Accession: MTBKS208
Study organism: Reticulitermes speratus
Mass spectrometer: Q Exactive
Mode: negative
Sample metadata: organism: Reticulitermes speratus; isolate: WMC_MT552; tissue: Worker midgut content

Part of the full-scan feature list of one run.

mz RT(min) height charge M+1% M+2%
396.8379 10.57 3.2e4 - - -
374.8463 10.57 2.4e4 - - -
491.8241 10.57 2.0e4 - - -
413.2126 10.57 1.9e4 - - -
313.9683 10.57 1.9e4 - - -
410.8120 10.57 1.6e4 - - -
542.8215 10.57 1.5e4 - - -
325.8330 10.57 1.4e4 - - -
315.8928 10.57 1.4e4 - - -
321.8722 10.57 1.4e4 - - -
386.8414 10.60 4.0e4 - - -
488.8079 10.60 3.2e4 - - -
465.8198 10.60 3.2e4 - - -
788.9753 10.60 2.7e4 - - -
533.8067 10.60 2.6e4 - - -
453.7863 10.60 2.4e4 - - -
308.8642 10.60 2.3e4 - - -
476.8474 10.60 2.3e4 - - -
589.7612 10.60 1.9e4 - - -
324.9240 10.60 1.6e4 - - -
404.8672 10.60 1.5e4 - - -
488.7860 10.60 1.4e4 - - -
426.9081 10.64 2.2e4 - - -
240.9026 10.64 1.6e4 - - -
434.1648 10.64 1.5e4 - - -
476.8301 10.64 1.5e4 - - -
396.8735 10.64 1.5e4 - - -
445.8312 10.67 2.5e4 - - -
489.8277 10.67 2.3e4 - - -
500.7835 10.67 2.3e4 - - -
391.8175 10.67 1.9e4 - - -
426.8349 10.67 1.7e4 - - -
327.9555 10.67 1.6e4 - - -
387.8331 10.67 1.5e4 - - -
305.9176 10.67 1.4e4 - - -
328.8295 10.70 1.6e4 - - -
464.8213 10.70 1.6e4 - - -
586.8190 10.73 1.8e4 - - -
414.9119 10.73 1.8e4 - - -
264.8733 10.73 1.6e4 - - -
564.3302 10.77 3.5e4 - - -
307.8903 10.77 1.9e4 - - -
485.8397 10.77 1.6e4 - - -
316.9474 10.77 1.5e4 - - -
298.2468 10.80 2.1e4 - - -
362.8647 10.80 1.6e4 - - -
257.9132 10.80 1.4e4 - - -
276.9069 10.80 1.4e4 - - -
396.9091 10.82 1.9e4 - - -
298.9641 10.82 1.9e4 - - -
488.8784 10.82 1.9e4 - - -
379.1373 10.85 2.9e4 - - -
459.3326 10.85 2.8e4 - - -
601.7954 10.85 2.4e4 - - -
556.7943 10.85 1.9e4 - - -
276.9952 10.85 1.8e4 - - -
294.9543 10.85 1.7e4 - - -
252.9163 10.85 1.5e4 - - -
283.9294 10.88 1.8e4 - - -
606.0743 10.88 1.8e4 - - -
412.8648 10.88 1.6e4 - - -
416.3380 10.90 3.1e4 - - -
602.7925 10.90 2.8e4 - - -
284.9505 10.90 1.7e4 - - -
378.8452 10.90 1.7e4 - - -
495.8443 10.90 1.5e4 - - -
441.8360 10.90 1.5e4 - - -
536.8044 10.93 2.4e4 - - -
350.9236 10.93 2.3e4 - - -
280.9673 10.93 1.8e4 - - -
312.8556 10.93 1.6e4 - - -
296.9476 10.93 1.6e4 - - -
366.8869 10.93 1.4e4 - - -
379.8661 10.96 2.0e4 - - -
296.9976 10.96 1.7e4 - - -
556.8160 10.96 1.5e4 - - -
438.8945 10.96 1.4e4 - - -
572.7903 10.99 1.8e4 - - -
333.8944 10.99 1.7e4 - - -
389.8741 10.99 1.6e4 - - -
537.8202 10.99 1.6e4 - - -
392.8693 11.03 2.2e4 - - -
520.7769 11.03 1.8e4 - - -
478.8166 11.03 1.7e4 - - -
457.7833 11.03 1.6e4 - - -
452.7900 11.03 1.5e4 - - -
313.2386 11.03 1.5e4 - - -
313.8718 11.03 1.4e4 - - -
458.8615 11.06 2.7e4 - - -
521.8448 11.06 2.5e4 - - -
393.8934 11.06 2.3e4 - - -
446.8328 11.06 1.6e4 - - -
462.8044 11.06 1.4e4 - - -
457.1192 11.08 2.4e4 - - -
492.8553 11.08 2.0e4 - - -
340.9073 11.08 1.8e4 - - -
493.8202 11.11 1.6e4 - - -
232.8971 11.11 1.5e4 - - -
384.8613 11.11 1.5e4 - - -
391.8715 11.11 1.4e4 - - -
312.9127 11.14 3.3e4 - - -
426.9081 11.14 2.0e4 - - -
400.8347 11.14 1.7e4 - - -
396.8720 11.14 1.5e4 - - -
648.9131 11.17 1.7e4 - - -
306.9090 11.17 1.6e4 - - -
556.7938 11.17 1.6e4 - - -
439.8142 11.17 1.5e4 - - -
349.9061 11.17 1.4e4 - - -
606.0739 11.19 1.9e4 - - -
343.1245 11.19 1.6e4 - - -
408.8946 11.19 1.4e4 - - -
346.9246 11.22 2.0e4 - - -
325.8331 11.22 1.8e4 - - -
348.8935 11.22 1.5e4 - - -
248.9000 11.22 1.4e4 - - -
550.7982 11.25 3.1e4 - - -
566.7723 11.25 2.2e4 - - -
237.9300 11.25 1.6e4 - - -
369.2756 11.28 4.0e4 - - -
660.7092 11.28 1.9e4 - - -
480.9892 11.28 1.5e4 - - -
332.9216 11.28 1.4e4 - - -
273.8816 11.31 2.5e4 - - -
473.8381 11.31 2.2e4 - - -
539.8227 11.31 2.0e4 - - -
387.8931 11.31 1.8e4 - - -
290.0099 11.31 1.7e4 - - -
446.9055 11.31 1.5e4 - - -
453.8576 11.34 2.3e4 - - -
427.8575 11.34 2.0e4 - - -
264.8825 11.34 1.5e4 - - -
465.8199 11.37 2.7e4 - - -
396.8723 11.37 2.3e4 - - -
430.8851 11.37 1.5e4 - - -
487.8107 11.37 1.5e4 - - -
296.9975 11.37 1.5e4 - - -
422.8212 11.37 1.5e4 - - -
434.8709 11.37 1.4e4 - - -
297.1529 11.40 2.3e4 - - -
412.8529 11.40 2.2e4 - - -
384.8620 11.40 1.9e4 - - -
413.2125 11.40 1.5e4 - - -
308.9067 11.40 1.4e4 - - -
327.8871 11.40 1.4e4 - - -
591.7612 11.43 2.1e4 - - -
353.8557 11.43 1.6e4 - - -
274.8902 11.43 1.5e4 - - -
556.7935 11.46 2.0e4 - - -
572.7909 11.46 1.6e4 - - -
586.8180 11.46 1.5e4 - - -
374.9247 11.46 1.4e4 - - -
388.8936 11.46 1.4e4 - - -
340.8540 11.48 4.1e4 - - -
450.8444 11.48 4.1e4 - - -
318.9069 11.48 3.3e4 - - -
490.8073 11.48 2.9e4 - - -
339.8383 11.48 2.2e4 - - -
302.9426 11.48 1.8e4 - - -
342.8355 11.48 1.7e4 - - -
462.8049 11.48 1.6e4 - - -
254.9395 11.51 2.8e4 - - -
488.8785 11.51 2.1e4 - - -
470.8129 11.51 1.6e4 - - -
326.1877 11.51 1.5e4 - - -
700.9082 11.54 4.0e4 - - -
444.8883 11.54 1.8e4 - - -
312.8552 11.54 1.6e4 - - -
398.8374 11.54 1.5e4 - - -
337.9523 11.58 2.2e4 - - -
325.8621 11.58 2.0e4 - - -
414.9121 11.58 2.0e4 - - -
475.8084 11.58 1.7e4 - - -
445.8311 11.58 1.6e4 - - -
244.9854 11.58 1.6e4 - - -
538.8003 11.58 1.5e4 - - -
299.9604 11.58 1.4e4 - - -
564.3301 11.60 2.1e4 - - -
407.1871 11.60 1.8e4 - - -
316.9478 11.60 1.8e4 - - -
333.8944 11.60 1.7e4 - - -
461.8058 11.60 1.5e4 - - -
794.8951 11.63 2.5e4 - - -
724.9102 11.63 2.3e4 - - -
589.7627 11.63 1.9e4 - - -
470.8378 11.63 1.4e4 - - -
401.8822 11.63 1.4e4 - - -
476.8475 11.66 2.6e4 - - -
344.9789 11.66 1.7e4 - - -
277.8767 11.66 1.4e4 - - -
417.8547 11.70 2.4e4 - - -
476.8302 11.70 1.7e4 - - -
475.2782 11.72 2.7e4 - - -
421.8414 11.72 2.1e4 - - -
292.9580 11.72 1.5e4 - - -
509.7986 11.72 1.5e4 - - -
294.9540 11.72 1.4e4 - - -
585.8191 11.75 1.7e4 - - -
386.8946 11.75 1.6e4 - - -
300.0488 11.75 1.5e4 - - -
280.9262 11.75 1.5e4 - - -
345.8929 11.77 1.7e4 - - -
386.8815 11.77 1.7e4 - - -
501.8583 11.77 1.6e4 - - -
344.8774 11.77 1.6e4 - - -
304.9581 11.77 1.4e4 - - -
412.8649 11.80 2.3e4 - - -
221.9880 11.80 2.0e4 - - -
489.8270 11.83 2.1e4 - - -
297.1531 11.83 1.5e4 - - -
387.8337 11.86 1.7e4 - - -
350.8676 11.86 1.5e4 - - -
402.9261 11.86 1.5e4 - - -
230.9859 11.86 1.5e4 - - -
257.9132 11.86 1.5e4 - - -
417.1927 11.90 3.2e4 - - -
332.9219 11.90 1.6e4 - - -
488.8787 11.90 1.5e4 - - -
485.8393 11.93 2.1e4 - - -
412.8522 11.93 1.8e4 - - -
298.9642 11.93 1.5e4 - - -
299.2591 11.96 1.6e4 - - -
276.9066 11.96 1.4e4 - - -
608.8097 11.99 2.0e4 - - -
362.8645 11.99 1.7e4 - - -
389.9085 11.99 1.4e4 - - -
326.8301 12.02 4.1e4 - - -
424.8326 12.02 3.3e4 - - -
482.7897 12.02 3.3e4 - - -
459.8046 12.02 3.0e4 - - -
328.8297 12.02 2.1e4 - - -
491.8239 12.02 1.9e4 - - -
321.8889 12.02 1.8e4 - - -
530.8653 12.02 1.8e4 - - -
476.2777 12.02 1.8e4 - - -
325.8330 12.02 1.7e4 - - -
248.8870 12.02 1.5e4 - - -
340.8354 12.05 3.8e4 - - -
386.8416 12.05 3.8e4 - - -
492.8204 12.05 3.4e4 - - -
556.7947 12.05 3.0e4 - - -
408.8234 12.05 2.8e4 - - -
542.8215 12.05 2.4e4 - - -
380.8660 12.05 2.2e4 - - -
396.8376 12.05 2.1e4 - - -
296.9131 12.05 1.9e4 - - -
446.8321 12.05 1.7e4 - - -
342.8247 12.05 1.6e4 - - -
433.3067 12.08 3.1e4 - - -
475.1742 12.08 2.4e4 - - -
249.9835 12.08 1.8e4 - - -
508.8743 12.08 1.8e4 - - -
353.8552 12.08 1.8e4 - - -
485.1303 12.11 4.0e4 - - -
423.1612 12.11 3.7e4 - - -
469.1571 12.11 2.8e4 - - -
566.7717 12.11 2.4e4 - - -
424.1776 12.11 2.2e4 - - -
338.8745 12.11 1.6e4 - - -
306.9454 12.11 1.4e4 - - -
404.9180 12.14 2.4e4 - - -
231.8710 12.14 2.2e4 - - -
521.2137 12.14 2.1e4 - - -
520.7767 12.14 1.9e4 - - -
348.8696 12.14 1.9e4 - - -
379.8662 12.14 1.8e4 - - -
602.7922 12.14 1.8e4 - - -
439.8145 12.14 1.6e4 - - -
237.0000 12.14 1.5e4 - - -
226.9611 12.17 1.9e4 - - -
494.8212 12.19 2.5e4 - - -
343.0452 12.19 1.7e4 - - -
307.1945 12.19 1.5e4 - - -
493.3010 12.22 2.4e4 - - -
348.9843 12.22 2.2e4 - - -
476.8307 12.22 1.8e4 - - -
277.8767 12.22 1.8e4 - - -
315.0501 12.22 1.5e4 - - -
378.8447 12.22 1.4e4 - - -
252.9966 12.25 2.4e4 - - -
296.9975 12.25 1.9e4 - - -
426.8354 12.25 1.5e4 - - -
470.8116 12.25 1.4e4 - - -
382.8847 12.28 2.5e4 - - -
342.8987 12.28 1.6e4 - - -
422.8198 12.28 1.5e4 - - -
417.8547 12.31 2.3e4 - - -
488.8785 12.31 1.9e4 - - -
383.8800 12.31 1.5e4 - - -
320.9527 12.33 3.4e4 - - -
518.8314 12.33 3.2e4 - - -
303.2001 12.33 2.7e4 - - -
589.7616 12.33 1.8e4 - - -
430.8852 12.33 1.7e4 - - -
473.8389 12.37 2.4e4 - - -
313.9683 12.37 1.8e4 - - -
537.8195 12.37 1.5e4 - - -
393.8931 12.40 2.4e4 - - -
465.8195 12.40 2.3e4 - - -
305.9175 12.40 1.7e4 - - -
444.8879 12.40 1.4e4 - - -
380.8998 12.43 2.3e4 - - -
505.8333 12.43 2.2e4 - - -
521.8103 12.43 1.8e4 - - -
446.9056 12.43 1.7e4 - - -
457.8346 12.43 1.7e4 - - -
339.8576 12.43 1.6e4 - - -
451.8434 12.43 1.5e4 - - -
471.2662 12.47 2.6e4 - - -
556.7942 12.47 2.5e4 - - -
408.8435 12.47 1.6e4 - - -
412.8651 12.47 1.4e4 - - -
296.9475 12.47 1.4e4 - - -
277.1445 12.50 1.8e4 - - -
276.9066 12.50 1.8e4 - - -
724.9106 12.50 1.6e4 - - -
298.9140 12.50 1.5e4 - - -
453.7862 12.50 1.5e4 - - -
492.8045 12.53 2.5e4 - - -
416.8787 12.53 1.5e4 - - -
491.8243 12.55 1.9e4 - - -
290.0100 12.55 1.6e4 - - -
511.8185 12.55 1.5e4 - - -
337.9524 12.55 1.4e4 - - -
327.8872 12.55 1.4e4 - - -
271.9707 12.59 2.2e4 - - -
414.9117 12.59 1.7e4 - - -
376.9229 12.61 3.9e4 - - -
489.8279 12.61 2.1e4 - - -
408.8232 12.61 1.6e4 - - -
402.9265 12.61 1.5e4 - - -
283.9102 12.63 3.4e4 - - -
349.9441 12.63 1.6e4 - - -
348.9283 12.66 2.2e4 - - -
283.9293 12.66 2.0e4 - - -
298.2466 12.66 1.8e4 - - -
455.7868 12.69 2.1e4 - - -
552.7776 12.69 1.5e4 - - -
592.8367 12.69 1.4e4 - - -
295.0436 12.71 2.0e4 - - -
480.9898 12.71 1.6e4 - - -
487.8106 12.74 1.9e4 - - -
440.7918 12.74 1.5e4 - - -
345.8926 12.74 1.4e4 - - -
343.0450 12.74 1.4e4 - - -
469.8302 12.78 2.2e4 - - -
316.9476 12.78 1.8e4 - - -
316.8751 12.78 1.6e4 - - -
349.9056 12.78 1.4e4 - - -
492.8553 12.81 2.0e4 - - -
256.9368 12.81 1.9e4 - - -
276.9951 12.81 1.6e4 - - -
575.7876 12.81 1.5e4 - - -
546.8397 12.81 1.4e4 - - -
437.8476 12.83 2.2e4 - - -
495.8429 12.83 1.8e4 - - -
443.8654 12.83 1.6e4 - - -
431.8788 12.83 1.5e4 - - -
233.9304 12.87 3.5e4 - - -
348.8912 12.87 1.9e4 - - -
485.8393 12.89 2.3e4 - - -
566.7725 12.92 1.8e4 - - -
292.9582 12.92 1.8e4 - - -
505.8319 12.92 1.6e4 - - -
500.7839 12.92 1.5e4 - - -
469.8651 12.94 3.1e4 - - -
573.7889 12.94 2.2e4 - - -
542.8213 12.94 2.0e4 - - -
299.9605 12.94 1.5e4 - - -
243.8798 12.94 1.5e4 - - -
536.8043 12.97 2.7e4 - - -
378.8448 12.97 1.6e4 - - -
300.9021 12.97 1.4e4 - - -
387.8331 13.00 1.6e4 - - -
330.8858 13.00 1.4e4 - - -
476.8477 13.03 2.2e4 - - -
589.7631 13.03 1.6e4 - - -
396.8718 13.03 1.5e4 - - -
307.8902 13.06 2.3e4 - - -
434.8714 13.06 1.9e4 - - -
232.9143 13.06 1.5e4 - - -
457.8343 13.06 1.4e4 - - -
307.9373 13.09 2.2e4 - - -
508.8745 13.09 2.0e4 - - -
414.9117 13.09 2.0e4 - - -
299.8821 13.09 1.5e4 - - -
405.8636 13.09 1.4e4 - - -
602.7923 13.09 1.4e4 - - -
418.8454 13.12 2.3e4 - - -
425.8636 13.12 2.2e4 - - -
445.8315 13.15 2.1e4 - - -
422.8211 13.15 1.5e4 - - -
323.0285 13.17 2.5e4 - - -
475.8096 13.17 1.5e4 - - -
317.8481 13.17 1.4e4 - - -
325.8621 13.20 2.0e4 - - -
511.8168 13.20 2.0e4 - - -
521.2133 13.20 1.9e4 - - -
444.8880 13.20 1.8e4 - - -
408.8441 13.20 1.5e4 - - -
